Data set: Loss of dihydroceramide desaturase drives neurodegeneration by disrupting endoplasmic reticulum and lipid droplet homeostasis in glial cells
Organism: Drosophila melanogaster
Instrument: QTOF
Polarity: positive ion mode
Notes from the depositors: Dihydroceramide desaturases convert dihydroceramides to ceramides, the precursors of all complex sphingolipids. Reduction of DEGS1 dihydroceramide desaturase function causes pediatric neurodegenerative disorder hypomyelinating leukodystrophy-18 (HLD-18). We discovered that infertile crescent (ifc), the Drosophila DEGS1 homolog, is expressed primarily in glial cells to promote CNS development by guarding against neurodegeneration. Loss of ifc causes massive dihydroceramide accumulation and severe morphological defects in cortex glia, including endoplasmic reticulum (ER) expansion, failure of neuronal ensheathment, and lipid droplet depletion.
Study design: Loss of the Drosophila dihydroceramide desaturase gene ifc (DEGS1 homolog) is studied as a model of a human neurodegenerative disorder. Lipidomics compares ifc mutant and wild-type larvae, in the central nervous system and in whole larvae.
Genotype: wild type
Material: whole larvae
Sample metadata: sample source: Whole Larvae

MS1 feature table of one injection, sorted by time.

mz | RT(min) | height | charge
192.026 | 1.39 | 5.3e3 | -
244.012 | 1.39 | 4.3e3 | -
496.997 | 1.39 | 4.2e3 | -
501.038 | 1.39 | 3.7e3 | -
276.001 | 1.39 | 3.4e3 | -
498.994 | 1.39 | 3.4e3 | -
155.042 | 1.39 | 2.8e3 | -
132.986 | 1.39 | 2.7e3 | -
254.019 | 1.39 | 2.6e3 | -
556.953 | 1.39 | 1.9e3 | -
258.981 | 1.39 | 1.7e3 | -
534.146 | 1.39 | 1.6e3 | -
368.028 | 1.39 | 1.6e3 | -
572.927 | 1.39 | 1.4e3 | -
177.024 | 1.39 | 7.6e3 | -
114.892 | 1.39 | 5.2e3 | -
151.047 | 1.39 | 4.0e3 | -
224.028 | 1.39 | 3.5e3 | 1
512.970 | 1.39 | 1.7e3 | -
409.111 | 1.39 | 1.5e3 | -
514.968 | 1.39 | 1.4e3 | -
134.019 | 1.40 | 5.7e3 | -
148.060 | 1.40 | 5.5e3 | -
449.066 | 1.40 | 5.4e3 | 1
236.998 | 1.40 | 4.1e3 | -
196.877 | 1.40 | 3.7e3 | -
152.031 | 1.40 | 3.0e3 | -
533.157 | 1.40 | 2.9e3 | -
223.032 | 1.40 | 2.8e3 | -
188.035 | 1.40 | 2.8e3 | -
274.953 | 1.40 | 2.7e3 | -
229.980 | 1.40 | 2.6e3 | -
214.140 | 1.40 | 2.3e3 | -
150.013 | 1.40 | 2.1e3 | -
306.080 | 1.40 | 1.6e3 | -
476.133 | 1.40 | 1.5e3 | -
579.113 | 1.40 | 1.5e3 | -
617.069 | 1.40 | 1.5e3 | -
149.992 | 1.40 | 1.4e3 | -
203.052 | 1.41 | 7.8e3 | -
200.067 | 1.41 | 5.0e3 | -
178.991 | 1.41 | 4.6e3 | -
216.014 | 1.41 | 3.8e3 | -
101.071 | 1.41 | 3.6e3 | -
222.987 | 1.41 | 3.6e3 | -
200.974 | 1.41 | 2.9e3 | -
781.154 | 1.41 | 2.9e3 | 1
568.161 | 1.41 | 2.7e3 | 1
206.127 | 1.41 | 2.6e3 | -
457.010 | 1.41 | 2.1e3 | -
148.076 | 1.41 | 2.1e3 | -
521.107 | 1.41 | 1.7e3 | -
152.054 | 1.41 | 1.4e3 | -
257.992 | 1.42 | 4.1e3 | -
455.011 | 1.42 | 4.0e3 | -
216.948 | 1.42 | 3.7e3 | -
252.971 | 1.42 | 3.2e3 | -
232.921 | 1.42 | 2.4e3 | -
164.028 | 1.42 | 2.4e3 | -
322.055 | 1.42 | 2.1e3 | -
274.163 | 1.42 | 2.1e3 | -
194.965 | 1.42 | 1.9e3 | -
292.197 | 1.42 | 1.9e3 | -
204.062 | 1.42 | 1.6e3 | -
465.040 | 1.42 | 1.5e3 | -
158.921 | 1.42 | 1.5e3 | -
584.135 | 1.42 | 1.5e3 | -
266.074 | 1.42 | 1.4e3 | -
185.032 | 1.43 | 3.7e3 | -
269.088 | 1.43 | 2.6e3 | -
162.049 | 1.43 | 2.4e3 | -
133.059 | 1.43 | 2.3e3 | -
212.998 | 1.43 | 2.2e3 | -
191.982 | 1.43 | 1.7e3 | -
140.068 | 1.43 | 1.6e3 | -
502.150 | 1.43 | 1.5e3 | -
102.054 | 1.44 | 9.2e3 | -
95.048 | 1.44 | 8.5e3 | -
176.007 | 1.44 | 8.0e3 | -
90.054 | 1.44 | 7.4e3 | -
193.006 | 1.44 | 7.2e3 | -
120.063 | 1.44 | 3.0e3 | -
205.067 | 1.44 | 3.0e3 | -
230.964 | 1.44 | 2.8e3 | -
156.042 | 1.44 | 2.8e3 | -
273.048 | 1.44 | 2.7e3 | -
282.048 | 1.44 | 1.9e3 | -
535.124 | 1.44 | 1.9e3 | -
219.026 | 1.44 | 1.8e3 | -
214.990 | 1.44 | 1.8e3 | -
180.002 | 1.44 | 1.8e3 | -
473.212 | 1.44 | 1.6e3 | -
246.938 | 1.44 | 1.6e3 | -
224.955 | 1.44 | 1.5e3 | -
70.064 | 1.44 | 6.0e3 | -
159.027 | 1.44 | 3.8e3 | -
208.980 | 1.44 | 3.5e3 | -
138.052 | 1.44 | 3.1e3 | -
260.052 | 1.44 | 2.3e3 | -
213.123 | 1.44 | 2.2e3 | -
208.011 | 1.44 | 1.8e3 | -
541.260 | 1.44 | 1.6e3 | -
263.138 | 1.44 | 1.4e3 | -
112.050 | 1.44 | 1.4e3 | -
147.043 | 1.45 | 7.6e3 | -
176.064 | 1.45 | 5.5e3 | -
192.039 | 1.45 | 3.5e3 | -
358.149 | 1.45 | 2.2e3 | -
524.197 | 1.45 | 1.8e3 | -
169.035 | 1.45 | 1.7e3 | -
228.972 | 1.45 | 1.7e3 | -
72.080 | 1.45 | 1.5e3 | -
249.061 | 1.45 | 1.4e3 | -
278.064 | 1.45 | 1.4e3 | -
163.060 | 1.45 | 1.4e3 | -
150.057 | 1.46 | 7.4e3 | -
104.054 | 1.46 | 6.3e3 | -
133.032 | 1.46 | 6.2e3 | -
268.103 | 1.46 | 6.1e3 | -
232.153 | 1.46 | 5.8e3 | 1
210.049 | 1.46 | 3.9e3 | -
105.044 | 1.46 | 3.9e3 | -
209.091 | 1.46 | 3.3e3 | -
56.048 | 1.46 | 3.3e3 | -
474.217 | 1.46 | 2.2e3 | -
88.021 | 1.46 | 1.9e3 | -
94.065 | 1.46 | 1.5e3 | -
205.096 | 1.47 | 1.0e4 | 1
77.038 | 1.47 | 1.0e4 | 1
365.155 | 1.47 | 7.7e3 | 1
175.001 | 1.47 | 5.2e3 | -
247.043 | 1.47 | 3.5e3 | -
146.059 | 1.47 | 3.5e3 | -
226.024 | 1.47 | 3.2e3 | -
409.183 | 1.47 | 3.1e3 | -
246.178 | 1.47 | 2.5e3 | -
318.191 | 1.47 | 2.5e3 | -
453.209 | 1.47 | 2.5e3 | 1
93.068 | 1.47 | 2.5e3 | -
263.016 | 1.47 | 2.5e3 | -
79.053 | 1.47 | 2.4e3 | -
373.137 | 1.47 | 2.3e3 | -
144.079 | 1.47 | 2.3e3 | -
69.069 | 1.47 | 2.2e3 | -
159.092 | 1.47 | 2.2e3 | -
192.068 | 1.47 | 2.1e3 | -
497.236 | 1.47 | 1.9e3 | -
265.034 | 1.47 | 1.5e3 | -
204.027 | 1.47 | 1.4e3 | -
388.255 | 1.47 | 1.4e3 | -
229.154 | 1.48 | 7.8e3 | 1
131.051 | 1.48 | 7.2e3 | 1
107.048 | 1.48 | 6.1e3 | -
377.145 | 1.48 | 4.2e3 | 1
305.157 | 1.48 | 3.5e3 | -
415.101 | 1.48 | 2.9e3 | -
202.070 | 1.48 | 2.7e3 | -
92.057 | 1.48 | 2.1e3 | -
347.121 | 1.48 | 2.0e3 | -
143.073 | 1.48 | 1.6e3 | -
152.068 | 1.48 | 1.5e3 | -
349.184 | 1.48 | 1.5e3 | -
171.095 | 1.48 | 1.4e3 | -
321.131 | 1.49 | 1.0e4 | 1
261.129 | 1.49 | 8.8e3 | -
218.044 | 1.49 | 8.2e3 | -
239.148 | 1.49 | 7.5e3 | -
171.148 | 1.49 | 6.7e3 | -
261.059 | 1.49 | 6.6e3 | -
425.110 | 1.49 | 6.6e3 | 1
277.031 | 1.49 | 4.5e3 | -
399.143 | 1.49 | 3.9e3 | -
162.998 | 1.49 | 3.8e3 | -
150.976 | 1.49 | 3.3e3 | -
178.972 | 1.49 | 2.6e3 | -
344.226 | 1.49 | 2.2e3 | -
409.136 | 1.49 | 2.2e3 | -
216.928 | 1.49 | 2.2e3 | -
109.063 | 1.49 | 2.1e3 | -
194.946 | 1.49 | 2.0e3 | -
283.051 | 1.49 | 2.0e3 | -
227.138 | 1.49 | 2.0e3 | -
305.063 | 1.49 | 1.9e3 | -
243.051 | 1.49 | 1.4e3 | -
135.002 | 1.49 | 8.9e3 | -
173.078 | 1.49 | 7.8e3 | -
202.107 | 1.49 | 3.4e3 | -
200.954 | 1.49 | 3.3e3 | -
264.082 | 1.49 | 3.0e3 | -
189.052 | 1.49 | 3.0e3 | -
280.056 | 1.49 | 2.8e3 | -
184.979 | 1.49 | 2.7e3 | -
245.096 | 1.49 | 2.5e3 | -
166.950 | 1.49 | 2.0e3 | -
346.062 | 1.49 | 1.4e3 | -
131.128 | 1.50 | 5.0e3 | -
151.096 | 1.50 | 3.8e3 | -
89.059 | 1.50 | 3.2e3 | -
148.114 | 1.50 | 2.9e3 | -
387.156 | 1.50 | 2.5e3 | -
